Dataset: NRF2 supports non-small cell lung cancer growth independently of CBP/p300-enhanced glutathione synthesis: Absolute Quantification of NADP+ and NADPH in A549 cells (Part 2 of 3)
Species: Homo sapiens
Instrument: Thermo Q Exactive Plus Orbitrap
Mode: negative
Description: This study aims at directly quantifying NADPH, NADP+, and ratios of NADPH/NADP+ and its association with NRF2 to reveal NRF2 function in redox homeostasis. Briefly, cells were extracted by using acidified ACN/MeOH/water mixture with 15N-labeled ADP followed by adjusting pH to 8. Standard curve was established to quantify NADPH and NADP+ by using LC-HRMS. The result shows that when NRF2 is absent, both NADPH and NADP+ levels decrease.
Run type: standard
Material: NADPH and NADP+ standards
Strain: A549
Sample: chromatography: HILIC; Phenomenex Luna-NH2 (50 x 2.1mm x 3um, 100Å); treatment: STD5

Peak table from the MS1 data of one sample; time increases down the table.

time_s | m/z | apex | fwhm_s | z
122 | 200.125 | 3.1e4 | 3 | -
122 | 98.972 | 2.9e4 | 3 | -
122 | 160.008 | 2.7e4 | 8 | -
123 | 517.004 | 3.8e4 | 16 | -
123 | 221.002 | 3.3e4 | 3 | -
123 | 141.026 | 7.3e4 | 26 | -
123 | 172.101 | 6.7e4 | 13 | -
123 | 574.969 | 3.6e4 | 27 | -
123 | 456.996 | 1.3e6 | 35 | 1
123 | 217.014 | 8.2e5 | 46 | -
123 | 375.996 | 6.7e5 | 35 | -
123 | 300.010 | 5.2e5 | 44 | -
123 | 141.023 | 3.4e5 | 75 | -
123 | 217.017 | 3.0e5 | 45 | -
123 | 217.020 | 1.9e5 | 28 | -
123 | 90.972 | 1.8e5 | 59 | -
123 | 157.036 | 9.0e4 | 12 | -
123 | 375.017 | 5.6e4 | 20 | -
123 | 299.024 | 5.3e4 | 4 | -
123 | 556.943 | 3.4e4 | 10 | -
123 | 156.977 | 2.9e4 | 3 | -
123 | 802.952 | 2.8e4 | 2 | -
124 | 360.977 | 1.4e6 | 34 | -
124 | 219.007 | 1.3e6 | 51 | 1
124 | 76.970 | 2.9e5 | 2 | -
124 | 221.999 | 1.8e5 | 40 | -
124 | 199.988 | 1.5e5 | 37 | -
124 | 302.999 | 1.3e5 | 34 | -
124 | 344.999 | 9.7e4 | 25 | -
124 | 376.987 | 7.2e4 | 12 | -
124 | 330.947 | 7.2e4 | 24 | -
124 | 188.011 | 5.7e4 | 4 | -
124 | 173.013 | 4.0e4 | 12 | -
124 | 527.323 | 3.8e4 | 17 | -
124 | 207.030 | 3.0e4 | 6 | -
124 | 286.995 | 2.8e4 | 2 | -
124 | 132.982 | 1.4e6 | 4 | -
124 | 135.971 | 8.3e5 | 5 | -
124 | 217.023 | 1.1e5 | 26 | -
124 | 427.003 | 3.0e4 | 5 | -
124 | 149.046 | 2.9e4 | 4 | -
124 | 182.983 | 2.7e4 | 5 | -
124 | 396.983 | 3.7e4 | 19 | -
124 | 216.142 | 3.1e4 | 2 | -
124 | 223.029 | 3.2e4 | 5 | -
125 | 155.947 | 9.4e5 | 1 | -
125 | 382.013 | 1.2e5 | 52 | 1
125 | 71.038 | 3.4e4 | 11 | -
125 | 87.045 | 2.7e4 | 4 | -
125 | 132.982 | 1.4e6 | 2 | -
125 | 73.030 | 4.9e5 | 10 | 1
125 | 216.989 | 3.2e5 | 37 | -
125 | 518.966 | 9.3e4 | 23 | -
125 | 364.970 | 7.4e4 | 15 | -
125 | 460.989 | 6.4e4 | 15 | -
125 | 696.988 | 5.0e4 | 9 | -
125 | 158.989 | 4.3e4 | 11 | -
125 | 377.990 | 3.8e4 | 5 | -
125 | 210.977 | 3.3e4 | 25 | -
125 | 194.956 | 3.2e4 | 8 | -
125 | 293.945 | 3.0e4 | 6 | -
125 | 536.975 | 3.0e4 | 4 | -
125 | 144.025 | 3.0e4 | 7 | -
125 | 163.040 | 2.9e4 | 4 | -
125 | 149.061 | 2.8e4 | 2 | -
125 | 157.994 | 2.7e4 | 7 | -
125 | 94.981 | 9.4e5 | 2 | -
125 | 600.971 | 5.1e4 | 15 | -
126 | 215.995 | 4.3e4 | 11 | -
126 | 115.031 | 2.8e4 | 6 | -
126 | 189.008 | 7.6e4 | 29 | -
126 | 216.992 | 8.5e5 | 45 | 1
126 | 141.012 | 3.6e5 | 11 | -
126 | 76.970 | 3.1e5 | 1 | -
126 | 172.081 | 2.7e5 | 7 | -
126 | 202.978 | 1.0e5 | 10 | -
126 | 202.979 | 8.8e4 | 16 | -
126 | 459.001 | 4.3e4 | 18 | -
126 | 521.958 | 3.7e4 | 4 | -
126 | 168.016 | 3.3e4 | 11 | -
126 | 194.083 | 3.1e4 | 3 | -
126 | 744.911 | 2.9e4 | 3 | -
126 | 159.066 | 2.9e4 | 7 | -
126 | 234.928 | 2.7e4 | 7 | -
127 | 132.982 | 1.4e6 | 3 | -
127 | 216.994 | 7.2e5 | 35 | 1
127 | 83.025 | 3.3e5 | 35 | -
127 | 172.081 | 2.5e5 | 11 | -
127 | 614.986 | 1.8e5 | 26 | 1
127 | 216.986 | 1.8e5 | 37 | -
127 | 621.002 | 1.6e5 | 61 | -
127 | 376.998 | 1.3e5 | 17 | -
127 | 796.936 | 4.4e4 | 9 | -
127 | 382.982 | 3.6e4 | 13 | -
127 | 410.988 | 3.5e4 | 11 | -
127 | 194.982 | 3.2e4 | 12 | -
127 | 240.151 | 2.9e4 | 2 | -
127 | 176.997 | 1.0e5 | 42 | -
127 | 361.012 | 6.1e4 | 14 | -
127 | 103.040 | 4.8e4 | 16 | -
127 | 61.021 | 4.4e4 | 3 | -
127 | 237.992 | 2.9e4 | 4 | -
127 | 94.981 | 9.4e5 | 4 | -
127 | 192.959 | 7.3e4 | 15 | -
127 | 172.950 | 4.3e4 | 3 | -
127 | 253.075 | 3.5e4 | 5 | -
127 | 236.185 | 3.1e4 | 4 | -
127 | 65.016 | 2.9e4 | 2 | -
128 | 155.947 | 9.7e5 | 3 | -
128 | 597.944 | 3.2e4 | 5 | -
128 | 383.015 | 3.0e4 | 5 | -
128 | 217.033 | 7.5e4 | 3 | -
128 | 269.013 | 5.6e4 | 38 | -
128 | 141.000 | 3.8e4 | 9 | -
129 | 209.934 | 6.8e4 | 23 | -
129 | 137.025 | 4.1e4 | 12 | -
129 | 236.166 | 3.7e4 | 10 | -
129 | 172.994 | 3.3e4 | 22 | -
129 | 138.934 | 3.1e4 | 9 | -
129 | 161.981 | 2.7e4 | 6 | -
129 | 176.989 | 6.8e4 | 45 | -
129 | 559.952 | 3.8e4 | 3 | -
129 | 525.987 | 2.8e4 | 3 | -
130 | 359.015 | 3.6e5 | 29 | -
130 | 538.999 | 3.4e5 | 42 | 1
130 | 532.982 | 3.2e5 | 28 | 1
130 | 378.985 | 2.4e5 | 30 | 1
130 | 231.019 | 7.2e4 | 6 | -
130 | 365.032 | 4.5e4 | 38 | -
130 | 223.001 | 4.1e4 | 23 | -
130 | 165.041 | 3.0e4 | 4 | -
130 | 240.151 | 2.8e4 | 4 | -
130 | 132.982 | 1.4e6 | 2 | -
130 | 155.947 | 1.1e6 | 6 | -
130 | 224.993 | 2.2e5 | 44 | 1
130 | 283.029 | 2.0e5 | 42 | -
130 | 219.999 | 1.7e5 | 44 | -
130 | 301.002 | 4.2e4 | 33 | -
130 | 236.105 | 3.9e4 | 8 | -
130 | 143.108 | 3.6e4 | 12 | -
130 | 216.142 | 3.5e4 | 4 | -
130 | 650.953 | 2.8e4 | 3 | -
130 | 400.969 | 4.1e4 | 21 | -
130 | 662.908 | 3.8e4 | 7 | -
130 | 556.943 | 3.4e4 | 4 | -
130 | 406.986 | 2.8e4 | 10 | -
130 | 173.962 | 2.8e4 | 9 | -
131 | 236.992 | 1.8e5 | 49 | 1
131 | 119.035 | 4.3e4 | 3 | -
131 | 93.035 | 3.2e4 | 16 | -
131 | 265.996 | 3.0e4 | 2 | -
131 | 174.985 | 5.6e4 | 3 | -
131 | 223.029 | 3.6e4 | 5 | -
131 | 254.949 | 2.8e4 | 18 | -
131 | 115.040 | 1.2e5 | 53 | -
131 | 84.951 | 3.4e4 | 14 | -
131 | 129.031 | 3.2e4 | 20 | -
132 | 94.981 | 8.8e5 | 2 | -
132 | 203.030 | 6.3e4 | 25 | -
132 | 157.054 | 4.2e4 | 9 | -
132 | 523.021 | 3.6e4 | 21 | -
132 | 639.951 | 3.1e4 | 4 | -
132 | 145.051 | 2.9e4 | 3 | -
132 | 536.975 | 2.7e4 | 5 | -
132 | 94.981 | 1.0e6 | 5 | -
132 | 360.017 | 7.6e4 | 32 | -
132 | 216.973 | 6.8e4 | 3 | -
132 | 217.073 | 4.3e4 | 3 | -
132 | 256.911 | 3.3e4 | 2 | -
132 | 404.970 | 2.9e4 | 6 | -
132 | 65.015 | 8.8e5 | 2 | -
132 | 217.036 | 6.3e4 | 4 | -
132 | 216.966 | 3.8e4 | 4 | -
132 | 172.073 | 3.6e4 | 6 | -
132 | 216.915 | 3.0e4 | 8 | -
132 | 217.027 | 9.8e4 | 6 | -
132 | 141.027 | 6.8e4 | 10 | -
132 | 141.006 | 5.7e4 | 7 | -
132 | 156.050 | 2.7e4 | 8 | -
133 | 172.950 | 5.2e4 | 5 | -
133 | 128.036 | 3.9e4 | 7 | -
133 | 242.166 | 3.0e4 | 15 | -
133 | 336.899 | 3.0e4 | 7 | -
133 | 76.970 | 3.3e5 | 2 | -
133 | 216.976 | 6.5e4 | 6 | -
133 | 209.045 | 3.5e4 | 8 | -
133 | 174.985 | 5.1e4 | 1 | -
133 | 204.026 | 4.4e4 | 25 | -
134 | 76.970 | 3.1e5 | 2 | -
134 | 559.951 | 3.5e4 | 4 | -
134 | 641.955 | 3.4e4 | 6 | -
134 | 261.186 | 3.0e4 | 12 | -
134 | 390.255 | 2.9e4 | 8 | -
134 | 237.993 | 2.7e4 | 10 | -
135 | 135.971 | 7.0e5 | 1 | -
135 | 650.981 | 3.5e4 | 4 | -
135 | 497.313 | 1.2e5 | 82 | -
135 | 159.066 | 3.1e4 | 6 | -
135 | 294.942 | 2.8e4 | 4 | -
135 | 160.008 | 2.7e4 | 6 | -
135 | 132.982 | 1.3e6 | 4 | -
135 | 94.981 | 9.8e5 | 2 | -
135 | 157.036 | 9.6e4 | 17 | -
135 | 184.010 | 9.4e4 | 36 | -
135 | 202.980 | 7.5e4 | 5 | -
135 | 441.018 | 6.9e4 | 21 | -
135 | 572.975 | 3.2e4 | 7 | -
136 | 76.970 | 3.6e5 | 2 | -
136 | 172.081 | 2.2e5 | 6 | -
136 | 512.331 | 6.5e4 | 37 | -
136 | 217.034 | 6.0e4 | 11 | -
136 | 449.291 | 5.4e4 | 10 | -
136 | 216.983 | 9.1e4 | 13 | -
136 | 172.950 | 5.2e4 | 6 | -
136 | 383.014 | 2.8e4 | 17 | -
136 | 141.013 | 3.7e5 | 5 | -
136 | 216.969 | 4.8e4 | 5 | -
136 | 116.026 | 4.6e4 | 18 | -
136 | 416.980 | 3.3e4 | 5 | -
136 | 210.977 | 2.9e4 | 2 | -
136 | 173.962 | 2.7e4 | 5 | -
137 | 419.281 | 6.4e4 | 8 | -
137 | 284.030 | 4.2e4 | 15 | -
137 | 622.005 | 3.9e4 | 5 | -
137 | 224.120 | 3.0e4 | 8 | -
137 | 199.007 | 2.8e4 | 14 | -
137 | 125.043 | 2.8e4 | 18 | -
137 | 94.981 | 9.7e5 | 4 | -
137 | 73.030 | 4.9e5 | 2 | 1
137 | 174.985 | 4.8e4 | 3 | -
137 | 215.995 | 4.6e4 | 12 | -
137 | 172.102 | 4.1e4 | 9 | -
137 | 172.105 | 2.8e4 | 4 | -
137 | 60.020 | 6.4e4 | 3 | -
137 | 144.025 | 2.8e4 | 24 | -
138 | 299.014 | 5.0e4 | 1 | -
138 | 217.029 | 4.2e4 | 1 | -
139 | 65.015 | 1.0e6 | 7 | -
139 | 155.947 | 1.1e6 | 5 | -
139 | 509.313 | 3.9e4 | 20 | -
139 | 154.037 | 3.1e4 | 15 | -
139 | 94.981 | 9.5e5 | 3 | -
139 | 105.046 | 7.6e4 | 11 | -
140 | 135.971 | 6.3e5 | 2 | -
140 | 174.984 | 4.7e4 | 3 | -
140 | 217.039 | 3.6e4 | 10 | -
140 | 157.054 | 3.3e4 | 5 | -
140 | 194.982 | 2.9e4 | 13 | -
140 | 703.005 | 2.7e4 | 8 | -
140 | 172.081 | 2.1e5 | 10 | 1
140 | 202.978 | 7.0e4 | 8 | -
140 | 94.030 | 3.1e4 | 12 | -
140 | 241.217 | 2.9e4 | 4 | -
140 | 155.947 | 1.2e6 | 3 | -
140 | 203.023 | 4.2e5 | 52 | -
140 | 208.935 | 4.0e5 | 115 | -
140 | 76.970 | 3.5e5 | 3 | -
140 | 158.046 | 8.5e4 | 57 | -
140 | 464.015 | 6.2e4 | 4 | -
140 | 546.020 | 3.0e4 | 11 | -
140 | 101.061 | 3.0e4 | 5 | -
140 | 217.091 | 2.9e4 | 6 | -
140 | 96.977 | 3.8e5 | 5 | -
140 | 83.025 | 3.1e5 | 7 | -
140 | 216.934 | 3.4e4 | 11 | -
140 | 318.966 | 3.0e4 | 3 | -
140 | 236.166 | 2.9e4 | 2 | -
140 | 235.083 | 2.8e4 | 9 | -
141 | 533.985 | 3.0e4 | 9 | -
141 | 239.060 | 3.6e4 | 5 | -
141 | 126.997 | 3.6e4 | 2 | -
141 | 217.049 | 3.1e4 | 15 | -
141 | 171.139 | 2.9e4 | 28 | -
142 | 217.029 | 4.7e4 | 3 | -
142 | 276.931 | 3.0e4 | 10 | -
142 | 83.025 | 3.0e5 | 4 | -
143 | 132.982 | 1.1e6 | 1 | -
143 | 313.931 | 6.0e4 | 8 | -
143 | 247.041 | 4.0e4 | 29 | -
143 | 554.370 | 3.8e4 | 2 | -
143 | 202.126 | 3.0e4 | 8 | -
143 | 240.151 | 2.8e4 | 6 | -
143 | 155.947 | 1.3e6 | 3 | -
143 | 135.971 | 6.6e5 | 4 | -
143 | 433.297 | 8.0e4 | 53 | -
143 | 157.054 | 4.0e4 | 7 | -
143 | 198.954 | 3.4e4 | 8 | -
143 | 808.968 | 3.0e4 | 3 | -
143 | 149.011 | 2.9e4 | 20 | -
143 | 61.021 | 7.8e4 | 4 | -
143 | 216.953 | 2.7e4 | 3 | -
144 | 76.970 | 3.8e5 | 5 | -
144 | 218.017 | 2.8e4 | 3 | -
145 | 155.002 | 2.6e5 | 4 | -
145 | 603.962 | 3.3e4 | 9 | -
145 | 118.030 | 2.8e4 | 44 | -
145 | 132.982 | 9.3e5 | 6 | -
145 | 141.013 | 3.1e5 | 2 | -
145 | 216.980 | 7.2e4 | 9 | -
145 | 172.950 | 5.4e4 | 5 | -
145 | 319.000 | 2.8e4 | 8 | -
145 | 172.105 | 2.8e4 | 5 | -
146 | 404.970 | 2.9e4 | 19 | -
146 | 237.994 | 2.8e4 | 6 | -
146 | 135.971 | 6.1e5 | 3 | -
146 | 210.932 | 1.7e5 | 100 | -
146 | 172.101 | 4.0e4 | 10 | -
146 | 299.024 | 2.9e4 | 4 | -
146 | 94.981 | 9.9e5 | 2 | -
146 | 217.033 | 3.8e4 | 1 | -
146 | 217.072 | 3.3e4 | 6 | -
146 | 186.114 | 3.2e4 | 11 | -
146 | 130.088 | 3.2e4 | 26 | -
147 | 83.025 | 2.8e5 | 11 | -
147 | 143.072 | 3.3e4 | 16 | -
147 | 76.970 | 3.4e5 | 4 | -
148 | 141.012 | 3.3e5 | 9 | -
148 | 118.967 | 2.8e4 | 4 | -
148 | 217.035 | 3.7e4 | 3 | -
148 | 174.985 | 4.3e4 | 9 | -
148 | 171.076 | 2.9e4 | 4 | -
148 | 232.967 | 2.8e4 | 3 | -
149 | 141.012 | 3.8e5 | 4 | -
149 | 172.950 | 6.5e4 | 3 | -
149 | 202.978 | 5.0e4 | 3 | -
149 | 126.997 | 3.8e4 | 7 | -
149 | 514.303 | 2.8e4 | 8 | -
149 | 467.301 | 2.7e4 | 6 | -
149 | 155.947 | 1.4e6 | 2 | -
149 | 94.981 | 1.0e6 | 5 | -
149 | 65.015 | 8.7e5 | 3 | -
149 | 135.971 | 6.0e5 | 2 | -
149 | 603.961 | 3.5e4 | 4 | -
149 | 199.007 | 2.7e4 | 11 | -
149 | 176.949 | 3.2e4 | 15 | -
150 | 78.966 | 1.1e5 | 24 | -
150 | 202.030 | 5.0e4 | 3 | -
150 | 172.082 | 1.7e5 | 7 | -
150 | 216.983 | 6.0e4 | 2 | -
150 | 174.985 | 3.3e4 | 2 | -
151 | 141.012 | 3.2e5 | 4 | -
151 | 202.978 | 5.0e4 | 6 | -
151 | 435.276 | 2.9e4 | 29 | -
151 | 96.977 | 4.7e5 | 10 | -
151 | 98.972 | 1.7e5 | 26 | -
151 | 216.973 | 3.4e4 | 10 | -
151 | 155.947 | 1.3e6 | 2 | -
151 | 65.015 | 7.3e5 | 4 | -
151 | 511.329 | 2.3e5 | 72 | -
151 | 486.315 | 2.7e4 | 20 | -
152 | 135.971 | 5.7e5 | 5 | -
152 | 138.934 | 3.4e4 | 23 | -
152 | 188.952 | 3.0e4 | 19 | -
152 | 97.976 | 3.0e4 | 26 | -
152 | 172.081 | 1.8e5 | 8 | -
152 | 126.997 | 3.6e4 | 6 | -
152 | 174.985 | 3.6e4 | 14 | -
152 | 132.982 | 7.9e5 | 7 | -
152 | 141.012 | 3.3e5 | 4 | -
152 | 157.994 | 2.8e4 | 13 | -
152 | 215.994 | 2.8e4 | 5 | -
153 | 217.030 | 3.2e4 | 5 | -
153 | 216.983 | 5.8e4 | 14 | -
153 | 525.344 | 3.5e4 | 25 | -
153 | 175.043 | 1.2e6 | 17 | -
153 | 94.981 | 9.6e5 | 4 | -
153 | 76.970 | 3.4e5 | 5 | -
153 | 68.996 | 1.7e5 | 10 | -
154 | 498.315 | 3.4e4 | 10 | -
154 | 73.030 | 4.9e5 | 19 | -
154 | 141.012 | 3.5e5 | 5 | -
154 | 202.978 | 4.2e4 | 4 | -
154 | 77.970 | 3.1e4 | 31 | -
154 | 205.072 | 2.7e4 | 15 | -
155 | 96.977 | 4.2e5 | 2 | -
155 | 202.998 | 4.0e4 | 8 | -
155 | 65.015 | 6.3e5 | 7 | -
155 | 155.947 | 1.4e6 | 6 | -
155 | 95.025 | 2.9e4 | 13 | -
156 | 76.970 | 3.4e5 | 2 | -
156 | 486.974 | 8.7e4 | 18 | -
156 | 172.966 | 6.1e4 | 5 | -
156 | 141.030 | 5.3e4 | 6 | -
156 | 299.013 | 3.3e4 | 6 | -
156 | 126.997 | 2.8e4 | 1 | -
156 | 606.987 | 3.2e4 | 2 | -
157 | 204.971 | 2.9e4 | 4 | -
157 | 136.937 | 3.3e5 | 37 | -
158 | 135.971 | 5.3e5 | 5 | -
158 | 141.013 | 3.3e5 | 3 | -
158 | 126.997 | 3.2e4 | 2 | -
158 | 94.981 | 1.0e6 | 5 | -
158 | 61.021 | 5.8e4 | 3 | -
159 | 142.996 | 4.2e4 | 30 | -
159 | 141.012 | 3.6e5 | 10 | -
159 | 179.056 | 1.0e5 | 79 | -
159 | 202.978 | 3.6e4 | 4 | -
159 | 368.977 | 3.1e4 | 20 | -
159 | 172.081 | 1.4e5 | 9 | -
159 | 80.965 | 3.8e4 | 9 | -
